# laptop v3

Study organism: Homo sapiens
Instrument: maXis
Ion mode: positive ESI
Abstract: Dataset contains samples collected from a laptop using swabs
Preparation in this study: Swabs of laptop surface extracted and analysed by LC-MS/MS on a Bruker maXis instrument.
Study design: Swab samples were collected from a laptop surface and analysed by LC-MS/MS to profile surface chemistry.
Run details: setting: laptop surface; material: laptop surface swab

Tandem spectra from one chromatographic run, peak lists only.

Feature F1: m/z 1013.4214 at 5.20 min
165.070 29
167.086 29
193.099 28
197.092 26
219.111 22
247.148 26
359.261 22
391.226 27
503.300 28
534.244 22
549.327 23
594.277 23
596.336 23
653.300 23
713.320 28
893.375 63
955.399 27
1013.423 100

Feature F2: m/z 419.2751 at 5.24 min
120.083 5
132.093 4
140.090 4
147.073 4
150.913 5
154.081 4
177.160 4
212.122 5
213.157 5
215.813 5
229.068 4
249.133 4
250.142 5
284.097 5
319.909 4
401.270 8
417.257 11
419.276 100

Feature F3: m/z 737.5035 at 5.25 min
166.064 8
171.099 8
221.115 11
252.130 11
331.189 12
351.224 10
377.260 8
415.239 10
419.162 9
473.329 8
527.307 8
595.353 8
603.459 8
716.397 7
733.494 8
735.345 13
735.434 17
737.500 100

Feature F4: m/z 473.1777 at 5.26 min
93.078 9
107.084 13
114.061 8
127.038 8
132.090 12
153.093 11
153.125 8
203.077 8
205.111 8
227.140 10
229.125 11
273.147 8
286.188 10
331.221 9
369.202 8
386.130 8
471.258 9
473.178 100

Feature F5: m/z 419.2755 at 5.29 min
105.054 8
136.071 6
151.111 5
165.089 5
169.099 6
177.128 5
187.156 5
190.970 6
209.123 5
250.135 5
251.136 9
304.240 7
316.192 5
347.699 5
401.264 15
402.278 5
417.263 6
419.276 100

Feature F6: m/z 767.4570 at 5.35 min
107.085 8
125.093 6
171.102 11
211.096 14
221.151 6
225.167 6
265.074 7
337.098 6
353.229 13
354.237 6
411.229 10
437.214 24
579.352 12
580.358 7
595.331 6
763.441 8
765.421 7
767.460 100

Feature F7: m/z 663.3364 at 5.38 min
133.104 17
211.098 13
227.129 16
244.137 15
249.111 41
250.120 13
267.148 14
279.150 13
349.213 19
350.167 13
365.134 15
437.218 28
475.229 32
475.292 16
476.235 19
521.352 17
661.420 40
663.334 100

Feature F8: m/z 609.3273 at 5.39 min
125.094 13
147.047 13
195.094 12
195.110 12
199.166 14
211.089 13
235.076 12
259.148 12
337.103 36
373.244 13
421.222 43
423.232 12
437.220 23
591.278 12
606.403 13
607.327 33
607.378 20
609.324 100

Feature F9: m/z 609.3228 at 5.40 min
107.048 10
153.096 10
155.084 11
211.078 13
223.108 10
227.124 9
279.138 9
337.100 12
425.210 10
437.211 14
455.232 10
515.227 9
573.257 21
574.264 14
592.287 10
606.410 11
607.362 11
609.327 100

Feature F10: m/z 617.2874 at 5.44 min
116.068 3
145.099 4
193.120 5
277.184 4
337.103 7
359.235 5
361.205 4
372.157 3
403.246 4
416.243 4
429.254 4
601.374 4
614.378 3
615.313 3
615.364 4
615.376 8
615.422 7
617.287 100

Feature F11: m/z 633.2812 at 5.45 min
123.080 6
191.103 6
227.138 6
247.075 8
248.077 7
261.088 11
262.023 6
277.173 6
320.138 43
321.138 14
363.208 12
377.228 6
615.270 6
630.940 7
631.268 18
631.363 6
631.417 18
633.282 100

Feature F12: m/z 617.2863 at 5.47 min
209.132 7
277.176 7
317.215 6
334.206 7
335.220 6
345.194 6
367.187 5
401.228 6
431.271 6
445.254 6
459.273 6
501.312 6
549.345 5
614.351 5
615.279 6
615.356 10
615.431 17
617.286 100

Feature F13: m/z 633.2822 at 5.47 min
109.065 8
175.107 8
184.072 8
277.179 9
320.137 59
321.141 23
337.104 11
363.222 9
391.211 9
409.257 8
527.325 8
615.264 11
630.384 15
630.892 10
630.951 13
631.378 19
631.422 32
633.280 100

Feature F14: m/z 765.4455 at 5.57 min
164.074 11
187.116 14
211.093 26
227.132 16
228.134 13
277.181 13
351.208 15
391.239 12
437.215 20
455.227 12
577.333 39
579.287 12
607.369 12
750.457 11
761.519 14
763.425 26
763.464 27
765.438 100

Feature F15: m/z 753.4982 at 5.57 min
125.094 15
147.120 12
157.096 11
197.080 10
206.132 9
227.130 11
273.181 11
331.189 16
371.213 11
378.230 9
396.140 9
415.225 11
525.268 13
565.301 11
736.431 9
750.440 11
751.450 20
753.497 100

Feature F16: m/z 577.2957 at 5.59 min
107.049 34
133.065 43
155.094 24
163.121 23
207.080 29
211.079 30
223.076 63
233.109 23
237.095 23
267.155 27
275.122 37
289.082 22
303.097 24
383.159 35
385.184 42
559.287 100
560.287 42
575.317 53

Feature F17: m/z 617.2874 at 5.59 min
119.084 3
133.100 3
149.099 4
175.131 3
191.102 3
209.112 4
227.134 6
228.131 5
331.181 4
350.211 3
401.222 3
403.230 4
417.247 3
430.256 3
614.398 5
615.358 5
615.415 7
617.288 100

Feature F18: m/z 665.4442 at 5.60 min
151.108 11
177.831 5
247.060 5
333.206 7
337.104 5
354.212 6
357.148 6
395.273 7
396.286 6
479.276 6
489.253 6
506.315 5
547.348 7
562.313 8
651.271 6
663.350 11
663.397 9
665.446 100

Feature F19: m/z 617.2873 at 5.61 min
127.110 4
227.111 5
269.113 4
275.119 4
291.153 4
291.179 5
331.191 4
362.235 4
374.185 4
385.197 4
491.246 4
499.276 4
561.369 5
614.397 9
614.436 4
615.345 9
615.412 9
617.286 100

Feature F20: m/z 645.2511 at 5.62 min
107.082 14
123.046 10
223.132 16
307.195 15
331.203 12
337.096 10
351.229 10
365.127 15
371.166 10
403.224 10
429.262 10
431.292 10
442.350 10
459.292 10
642.386 10
643.381 17
643.427 14
645.251 100

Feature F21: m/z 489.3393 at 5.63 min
97.068 4
98.984 4
149.094 5
162.096 4
171.133 4
176.111 4
182.096 4
192.154 4
208.894 4
283.202 4
317.141 4
351.213 4
431.316 4
456.272 4
465.317 6
471.346 5
487.311 13
489.341 100

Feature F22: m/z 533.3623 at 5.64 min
109.100 12
121.036 7
131.134 7
147.938 7
173.129 6
246.039 7
247.119 7
251.127 7
283.039 7
340.177 7
373.313 7
395.174 8
417.274 7
443.258 7
499.324 8
500.305 7
513.365 9
531.366 100

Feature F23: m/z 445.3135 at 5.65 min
120.092 6
126.830 6
132.088 5
135.143 7
136.922 7
151.036 5
172.089 6
195.073 6
215.148 6
232.085 6
241.163 6
251.091 7
270.245 7
290.968 5
313.212 6
423.264 6
443.268 6
445.313 100

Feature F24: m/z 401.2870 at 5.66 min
95.098 5
100.129 4
138.097 5
143.088 5
144.089 5
178.181 4
183.112 5
225.074 6
232.749 5
251.225 6
282.163 5
283.267 15
284.264 7
303.152 5
345.146 6
373.202 5
374.701 5
401.286 100

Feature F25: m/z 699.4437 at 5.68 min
151.108 5
173.097 5
175.112 6
177.124 6
179.111 6
227.135 5
249.108 4
293.181 5
357.153 4
397.229 4
493.320 7
511.342 11
512.341 5
681.441 6
696.438 5
697.435 11
697.487 5
699.444 100

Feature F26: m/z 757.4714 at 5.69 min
107.087 14
143.086 9
189.109 9
195.073 9
221.088 9
227.134 22
355.159 9
365.189 11
366.132 9
415.233 12
449.265 9
477.243 9
543.294 10
575.330 11
753.455 11
754.461 13
755.464 21
757.472 100

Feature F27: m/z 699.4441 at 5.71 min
155.115 5
163.073 9
163.114 5
211.095 6
216.196 5
227.122 7
333.201 5
355.160 7
355.219 5
359.229 7
361.203 5
365.132 17
493.325 5
511.336 6
696.426 6
697.380 6
697.433 8
699.444 100

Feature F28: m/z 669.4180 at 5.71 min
134.105 9
165.069 7
171.113 9
173.133 8
184.073 9
205.123 8
259.125 8
319.110 7
325.145 9
365.137 39
366.139 11
375.202 8
556.650 7
627.404 8
666.417 8
667.386 9
667.458 8
669.415 100

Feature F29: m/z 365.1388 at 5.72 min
67.916 6
105.034 6
105.048 8
143.112 6
153.086 6
162.094 7
163.074 9
163.800 6
164.092 6
166.011 6
181.105 6
185.008 6
193.126 6
236.997 6
249.152 6
263.200 7
363.209 9
365.137 100

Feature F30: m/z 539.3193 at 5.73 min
109.107 9
151.111 10
153.133 15
163.072 10
163.115 11
200.141 9
232.100 10
239.173 11
261.125 15
293.213 17
333.186 11
357.144 9
362.251 11
366.129 13
440.341 10
523.309 11
537.340 49
539.320 100

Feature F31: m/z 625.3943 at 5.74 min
107.087 14
117.136 12
135.078 11
147.115 12
151.116 11
157.100 11
181.139 12
193.119 14
215.145 14
253.161 15
277.185 16
283.155 22
300.103 12
365.141 15
366.138 15
623.383 12
623.419 15
625.392 100

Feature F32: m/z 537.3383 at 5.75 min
84.923 10
97.097 9
123.100 9
135.122 8
163.110 12
183.100 9
191.098 10
199.090 12
227.133 9
245.290 9
275.197 18
365.063 9
409.246 9
435.172 9
534.383 20
535.331 26
535.394 9
537.336 100

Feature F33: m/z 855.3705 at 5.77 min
129.030 8
159.117 10
261.101 14
273.160 7
313.283 11
366.142 7
433.277 9
435.291 8
467.187 12
470.167 8
579.299 8
616.274 24
617.281 16
852.544 8
853.460 11
853.531 10
853.580 8
855.367 100

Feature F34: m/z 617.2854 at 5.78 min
105.038 4
113.122 5
163.084 4
163.111 4
195.095 5
327.161 5
365.234 5
367.018 4
376.936 5
389.128 4
401.222 5
403.222 5
459.304 6
515.292 4
614.413 5
615.337 7
615.415 21
617.285 100

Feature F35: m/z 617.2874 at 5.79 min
119.081 7
121.105 5
149.099 6
163.111 5
167.987 5
171.094 5
185.089 5
317.201 5
318.208 6
319.222 7
361.229 5
419.239 6
428.278 5
501.313 6
614.383 5
615.352 9
615.409 11
617.286 100

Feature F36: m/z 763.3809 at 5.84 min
146.982 11
203.045 4
221.055 7
321.145 23
365.135 9
421.234 100
422.237 19

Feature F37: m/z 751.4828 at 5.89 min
150.045 2
177.168 3
193.124 2
233.101 2
254.121 2
335.219 2
365.138 6
404.296 2
495.567 2
593.303 2
593.478 2
643.903 2
676.860 2
747.407 2
747.502 3
748.435 3
749.442 4
751.482 100

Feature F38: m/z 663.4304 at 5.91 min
107.090 2
145.097 2
173.131 2
184.072 2
265.170 2
319.217 2
320.236 2
323.181 2
355.215 2
365.136 39
366.140 10
367.139 3
463.249 2
661.413 2
661.454 3
663.430 100

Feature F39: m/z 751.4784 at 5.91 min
123.083 6
139.086 8
149.097 7
165.090 7
184.071 12
240.136 6
247.204 7
255.088 6
335.175 7
365.136 16
366.142 11
411.238 6
421.241 7
457.322 7
748.932 6
749.465 8
749.495 21
751.475 100

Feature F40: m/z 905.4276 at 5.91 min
251.106 24
259.109 31
365.139 28
393.183 21
487.187 21
530.224 21
561.317 21
571.242 19
705.324 39
809.390 21
851.389 30
853.397 25
869.395 28
870.408 21
887.413 41
888.427 24
903.488 21
903.560 100

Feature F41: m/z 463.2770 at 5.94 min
177.105 13
207.069 14
216.096 13
225.127 13
227.113 15
275.201 18
316.206 14
339.252 15
351.213 23
352.218 16
385.298 42
386.296 28
389.215 13
401.171 14
460.265 16
460.329 21
461.291 35
463.280 100

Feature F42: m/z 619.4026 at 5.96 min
121.098 2
202.095 2
237.083 3
239.120 2
252.121 2
267.122 2
313.170 2
321.239 5
335.129 2
365.134 2
419.229 2
447.231 2
449.254 2
560.338 2
585.374 3
617.390 5
617.434 9
619.402 100

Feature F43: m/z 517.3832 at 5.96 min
105.067 4
107.088 5
119.087 5
121.101 4
171.099 6
175.148 5
189.165 11
194.113 4
210.127 4
227.129 8
311.259 8
457.475 4
458.730 4
499.348 4
500.381 4
515.301 10
515.370 25
517.384 100

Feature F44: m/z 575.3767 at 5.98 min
131.041 3
145.100 3
149.093 5
171.101 3
191.114 3
191.160 3
193.092 3
204.105 3
261.113 3
317.216 4
365.130 3
366.129 3
375.200 4
387.217 5
494.306 3
572.397 3
573.401 12
575.376 100

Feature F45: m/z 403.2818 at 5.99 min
160.972 6
163.103 6
173.108 7
175.112 6
182.104 8
189.003 7
192.182 7
204.980 7
233.071 6
239.068 6
263.064 6
342.253 6
360.293 6
376.208 6
385.269 10
385.303 7
386.268 9
403.280 100

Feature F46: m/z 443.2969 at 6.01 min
56.957 6
114.038 5
142.098 5
149.100 5
155.080 5
165.074 5
165.143 5
179.090 6
183.119 8
187.116 6
189.161 6
193.067 5
245.148 9
258.155 5
441.296 8
441.310 8
441.319 5
443.295 100

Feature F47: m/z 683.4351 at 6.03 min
127.041 1
155.066 3
171.065 3
184.073 3
186.091 2
199.093 3
215.088 2
243.117 4
259.116 2
271.157 2
331.173 2
403.279 2
419.225 2
435.219 2
463.250 2
597.324 6
681.434 3
683.434 100

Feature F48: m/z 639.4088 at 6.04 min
111.040 3
125.001 2
127.036 2
155.070 2
171.063 2
184.073 14
199.097 2
227.124 2
243.113 2
287.146 3
288.157 2
365.135 18
366.142 2
375.200 2
553.296 7
554.300 2
637.381 2
639.410 100

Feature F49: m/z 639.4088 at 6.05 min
155.068 3
159.116 2
184.073 23
185.080 3
199.096 4
271.150 3
287.143 3
319.209 2
347.168 2
363.248 2
365.136 11
366.138 3
375.203 3
553.299 5
561.402 2
637.332 3
637.401 2
639.408 100

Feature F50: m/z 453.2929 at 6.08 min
49.910 3
97.104 4
111.051 3
135.076 3
137.064 3
147.115 3
156.082 3
169.100 3
182.155 3
235.136 3
235.164 3
288.150 4
405.130 3
415.283 4
437.301 3
437.400 3
451.295 4
453.292 100

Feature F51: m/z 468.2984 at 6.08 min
151.072 8
161.118 7
163.137 6
208.032 6
217.124 7
225.110 7
261.147 7
263.238 6
299.197 8
302.187 6
321.245 7
331.222 7
363.237 6
431.270 6
447.244 8
465.311 19
466.308 9
468.298 100

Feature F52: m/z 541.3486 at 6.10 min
133.091 2
182.128 2
191.108 3
193.120 2
209.112 2
227.133 2
235.167 2
245.139 3
249.143 2
261.113 6
289.167 1
291.184 2
345.215 2
521.353 3
527.337 2
538.336 2
539.354 8
541.345 100

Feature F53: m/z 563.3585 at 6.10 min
144.075 2
211.090 2
221.237 2
263.945 2
267.159 3
269.171 3
293.144 2
366.122 2
373.220 2
377.257 3
405.270 2
547.356 2
552.338 2
560.430 2
560.851 3
561.344 19
561.395 13
563.359 100

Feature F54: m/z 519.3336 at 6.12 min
119.084 1
121.104 2
133.064 1
211.127 1
219.233 1
227.129 3
245.134 4
277.225 2
303.114 2
311.244 2
313.262 1
314.954 1
333.194 2
481.356 3
482.345 2
516.373 3
517.387 24
519.333 100

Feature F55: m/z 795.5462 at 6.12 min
125.099 2
184.075 2
193.054 2
321.208 2
348.194 1
363.218 2
375.246 1
475.301 1
479.222 2
481.334 2
554.357 2
611.331 1
752.208 1
761.504 2
791.521 2
793.469 3
793.536 3
795.546 100

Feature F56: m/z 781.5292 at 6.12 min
107.083 2
133.102 2
149.094 2
159.113 2
171.099 3
253.088 2
319.218 2
320.234 2
344.240 2
435.270 2
437.208 2
509.358 2
607.394 2
663.320 2
664.338 2
779.415 4
779.492 3
781.532 100

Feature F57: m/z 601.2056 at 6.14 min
105.033 5
149.063 5
163.079 4
225.137 3
233.079 37
234.079 5
261.108 4
262.113 3
348.224 3
381.097 35
382.097 8
401.268 3
479.172 11
480.175 4
481.182 4
599.348 6
599.430 4
601.205 100

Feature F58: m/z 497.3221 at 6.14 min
135.113 1
139.087 1
146.099 1
171.094 1
177.114 2
177.145 1
217.142 1
253.114 1
269.163 1
288.262 1
319.213 1
337.270 1
453.389 1
479.362 1
481.326 1
485.947 1
495.337 2
497.320 100

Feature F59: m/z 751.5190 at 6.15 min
123.136 1
125.099 1
181.123 1
199.102 1
207.147 1
211.139 1
215.093 1
245.142 1
352.179 1
355.250 1
409.246 1
459.221 1
561.341 1
703.390 1
717.486 1
721.656 1
749.469 2
751.518 100

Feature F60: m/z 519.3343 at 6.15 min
47.062 2
105.076 4
107.083 2
125.095 5
171.103 3
177.115 3
189.111 3
193.120 3
212.146 2
227.129 5
245.141 4
246.138 4
365.274 3
482.349 3
516.383 8
517.163 3
517.376 57
519.332 100

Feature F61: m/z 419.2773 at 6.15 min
95.980 10
109.065 10
119.055 10
131.082 11
158.056 9
158.096 10
169.118 9
171.066 10
174.104 12
187.146 10
189.129 10
209.060 11
215.069 10
268.305 10
293.137 15
301.147 15
359.283 11
419.277 100

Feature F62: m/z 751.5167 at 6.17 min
107.089 1
170.109 1
184.077 1
207.167 1
245.140 1
255.831 1
309.853 1
437.221 1
561.296 1
619.399 1
645.451 1
693.465 1
694.482 1
735.382 1
748.448 1
749.448 6
749.509 2
751.516 100

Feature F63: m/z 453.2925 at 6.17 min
109.064 1
121.133 1
154.093 2
189.205 1
199.087 1
200.163 1
257.198 1
282.165 1
304.774 1
315.171 1
315.199 1
427.323 1
431.299 1
450.796 2
451.283 3
451.310 2
451.792 1
453.292 100

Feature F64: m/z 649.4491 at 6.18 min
91.052 1
129.837 1
165.123 1
184.077 1
192.093 1
203.145 1
233.155 1
236.210 1
289.169 1
316.776 1
348.259 1
374.727 1
532.478 1
545.348 1
577.134 1
617.387 1
647.401 2
649.449 100

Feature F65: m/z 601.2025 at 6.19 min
105.032 5
149.059 4
173.126 5
233.078 30
234.080 6
235.081 5
251.196 5
252.193 4
365.127 4
381.093 29
382.098 6
383.101 3
415.181 4
479.166 11
480.170 4
599.306 4
599.363 7
601.202 100

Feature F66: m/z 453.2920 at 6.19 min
111.051 1
133.084 1
163.158 1
167.111 1
183.100 1
191.153 1
210.116 1
223.050 1
229.116 1
285.254 1
293.211 1
329.035 1
352.719 1
396.222 2
399.311 1
438.364 2
451.298 2
453.292 100

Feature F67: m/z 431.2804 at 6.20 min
103.075 2
107.083 3
119.089 2
120.094 2
123.122 2
159.112 3
175.115 2
195.996 2
278.158 2
311.294 3
335.079 2
337.128 2
365.238 2
411.354 6
428.271 2
429.319 13
429.377 3
431.279 100

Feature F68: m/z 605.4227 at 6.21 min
118.050 1
161.128 2
209.103 2
249.145 1
261.100 1
311.251 1
337.112 2
361.297 1
363.223 1
427.286 1
503.303 1
515.998 1
565.339 1
594.174 1
603.211 2
603.330 1
603.395 1
605.422 100

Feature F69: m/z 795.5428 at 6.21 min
184.071 1
209.086 1
269.159 1
432.274 1
469.284 1
469.320 1
793.444 1
793.960 1
795.543 100

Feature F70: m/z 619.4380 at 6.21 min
123.115 1
189.161 1
235.090 1
277.141 1
284.271 1
319.222 1
321.237 1
338.104 1
339.780 1
456.688 1
511.801 1
519.311 1
526.261 1
561.399 1
616.377 1
617.349 1
617.422 1
619.438 100

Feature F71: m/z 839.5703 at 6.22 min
121.100 2
161.135 2
183.119 2
184.073 1
286.195 1
333.162 1
353.230 1
370.238 1
405.274 1
509.316 1
541.309 1
595.362 1
649.435 1
757.450 1
835.544 1
836.560 1
837.532 3
839.569 100

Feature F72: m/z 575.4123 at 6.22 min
111.040 1
189.063 1
208.089 1
223.127 1
261.148 1
277.144 1
301.247 1
303.182 1
323.182 1
347.275 1
382.186 1
517.360 1
524.420 1
549.830 1
563.208 1
573.397 2
573.462 1
575.411 100

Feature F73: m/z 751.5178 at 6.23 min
125.093 1
227.126 1
523.350 1
749.447 1
751.517 100

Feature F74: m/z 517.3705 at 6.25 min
93.073 1
130.037 1
203.103 1
209.115 1
215.168 1
234.043 1
277.196 1
359.742 1
379.238 1
410.144 1
419.785 1
474.949 1
491.771 1
511.037 1
514.348 1
514.662 1
515.369 11
517.370 100
